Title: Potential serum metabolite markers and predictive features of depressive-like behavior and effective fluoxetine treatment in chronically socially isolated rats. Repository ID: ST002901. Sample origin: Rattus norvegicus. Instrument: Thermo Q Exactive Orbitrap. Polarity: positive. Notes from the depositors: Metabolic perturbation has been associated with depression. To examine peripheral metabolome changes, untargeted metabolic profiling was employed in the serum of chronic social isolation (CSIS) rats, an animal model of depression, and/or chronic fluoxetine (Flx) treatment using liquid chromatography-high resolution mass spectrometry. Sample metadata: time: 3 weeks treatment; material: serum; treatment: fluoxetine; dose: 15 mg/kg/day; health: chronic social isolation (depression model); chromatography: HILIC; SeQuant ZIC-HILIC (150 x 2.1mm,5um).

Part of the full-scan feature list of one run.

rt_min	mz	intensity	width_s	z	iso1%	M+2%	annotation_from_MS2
12.22	190.1183	3.9e6	13	-	-	-
12.22	110.0568	3.0e6	13	-	-	-
12.22	88.0392	2.9e6	13	1	3	-
12.22	60.0446	1.8e6	13	-	-	-
12.22	155.0424	1.6e6	13	-	-	-
12.32	83.0603	6.4e7	16	-	-	-
12.38	95.0603	2.9e6	172	-	-	-	C5H7N2+
12.38	74.0964	1.7e6	23	-	-	-
12.43	83.0603	6.5e7	29	-	-	-
12.43	100.0756	2.7e6	36	-	-	-
12.60	113.1072	3.0e6	10	1	8	-	C6H13N2+
12.65	205.0817	2.5e6	13	1	7	-	Glutamylglycine, C7H12N2O5 [M+H]+
12.71	83.0603	7.2e7	20	-	-	-
12.71	74.0964	1.6e6	20	-	-	-
12.76	176.1028	4.8e7	13	1	7	-	C6H13N3O3 [M+H]+
12.76	159.0763	3.3e7	10	1	7	-
12.76	198.0847	1.6e7	13	1	6	-	C6H13N3NaO3+
12.76	113.0708	2.6e6	10	1	5	-
12.76	116.0705	2.5e6	132	-	-	-	C5H10NO2+
12.82	81.0448	5.6e6	20	-	-	-
12.98	74.0964	1.8e6	17	-	-	-
13.04	81.0447	6.7e6	40	1	5	1
13.04	276.1185	3.6e6	13	1	12	-	C10H18N3O6+
13.04	100.0756	2.8e6	47	-	-	-
13.04	216.0629	2.8e6	13	-	-	-
13.21	74.0964	1.9e6	43	-	-	-
13.37	255.0640	3.1e6	13	1	6	-
13.60	632.8160	2.1e6	17	2	61	-
13.65	100.0756	2.9e6	23	-	-	-
13.71	118.0861	2.2e6	86	-	-	-	C5H12NO2+
13.93	245.1855	2.4e6	13	1	12	-	C12H25N2O3+
13.98	258.1097	2.1e8	13	1	9	1	C8H21NO6P+
13.98	83.0603	8.7e7	33	1	5	-
13.98	280.0914	2.3e7	16	1	9	1	Glycero-3-phosphocholine, C8H20NO6P [M+Na]+
13.98	537.1939	1.1e7	13	1	16	3	C16H40N2NaO12P2+
13.98	515.2119	5.8e6	13	1	17	3	C16H41N2O12P2+
13.98	104.1068	3.1e6	20	1	5	-	C5H14NO+
13.98	184.0730	2.3e6	13	1	6	-	C5H15NO4P+
14.09	74.0964	1.8e6	33	-	-	-
14.14	100.0755	4.0e6	26	-	-	-	C5H10NO+
14.42	83.0603	5.9e7	27	-	-	-
14.48	74.0964	2.2e6	27	-	-	-
14.59	151.0351	2.1e6	17	-	-	-
14.64	81.0447	5.8e6	43	1	4	-
14.70	203.1500	9.0e6	26	-	-	-	C8H18N4O2 [M+H]+
15.08	83.0602	5.7e7	43	-	-	-
15.08	81.0447	5.5e6	46	-	-	-
15.08	182.9849	4.7e6	13	1	5	10
15.08	151.0350	3.6e6	59	1	5	15
15.08	144.9819	3.1e6	13	1	4	44
15.08	197.0005	1.7e6	13	1	5	14
15.08	132.1017	1.6e6	56	-	-	-	C6H14NO2+
15.30	100.0755	3.2e6	26	-	-	-
15.30	118.0861	2.0e6	66	-	-	-	C5H12NO2+
15.35	188.1391	1.7e7	13	1	9	-	NIL, C8H17N3O2 [M+H]+
15.46	83.0603	5.7e7	46	-	-	-
15.46	100.0755	3.3e6	36	-	-	-
15.46	95.0602	2.4e6	89	-	-	-	C5H7N2+
15.52	74.0963	2.0e6	20	-	-	-
15.74	189.1344	3.7e6	23	1	8	-	C7H17N4O2+
15.74	174.1235	3.5e6	13	1	8	-	NIO, C7H15N3O2 [M+H]+
15.74	74.0964	2.1e6	16	-	-	-
15.79	83.0603	6.1e7	20	-	-	-
15.90	170.0922	1.9e7	13	1	8	-
15.90	124.0868	4.0e6	13	1	6	-	C6H10N3+
16.18	156.0766	1.5e8	16	1	7	-	histidine, C6H9N3O2 [M+H]+
16.18	83.0602	7.7e7	33	1	5	-
16.18	110.0711	3.4e7	13	1	6	-
16.18	165.0877	2.6e7	13	-	-	-
16.18	118.0789	8.5e6	13	-	-	-
16.18	81.0447	5.9e6	50	1	5	-
16.18	178.0583	3.7e6	16	1	9	1
16.18	100.0755	3.5e6	16	-	-	-
16.23	95.0602	2.3e6	43	-	-	-	C5H7N2+
16.23	118.0861	2.1e6	120	-	-	-
16.23	123.0853	1.8e6	205	-	-	-
16.40	161.1282	6.1e6	13	1	7	1	N-Methyllysine, C7H16N2O2 [M+H]+
16.46	175.1435	8.1e6	13	1	9	-	C8H19N2O2+
16.46	81.0447	5.4e6	30	-	-	-
16.51	175.1188	2.1e8	10	1	7	1
16.51	185.1269	1.3e7	13	-	-	-
16.51	349.2297	3.7e6	13	1	10	3	C12H29N8O4+
16.51	130.0973	3.2e6	13	1	4	-
16.51	158.0922	3.0e6	13	1	6	-
16.51	176.1161	2.9e6	13	1	6	-
16.51	197.1005	2.2e6	16	1	6	-
16.62	170.0922	4.2e7	17	1	7	-	C7H12N3O2+
16.68	191.1386	2.3e6	13	1	8	-	C8H19N2O3+
16.90	147.1125	2.5e8	13	1	0	-
16.90	130.0861	1.2e8	13	1	7	-	C6H12NO2+
16.90	148.1157	1.7e7	13	1	2	-
16.90	84.0806	1.4e7	13	1	5	-	C5H10N+
16.90	155.1266	8.9e6	13	-	-	-
16.90	129.1020	4.4e6	13	1	5	-
16.90	137.1032	3.6e6	13	-	-	-
16.90	100.0755	3.6e6	20	-	-	-
16.95	83.0602	7.3e7	40	-	-	-	C4H7N2+
16.95	81.0446	5.1e6	16	-	-	-	C4H5N2+
16.95	95.0602	2.0e6	37	-	-	-	C5H7N2+
17.12	246.1807	3.9e6	17	1	11	-
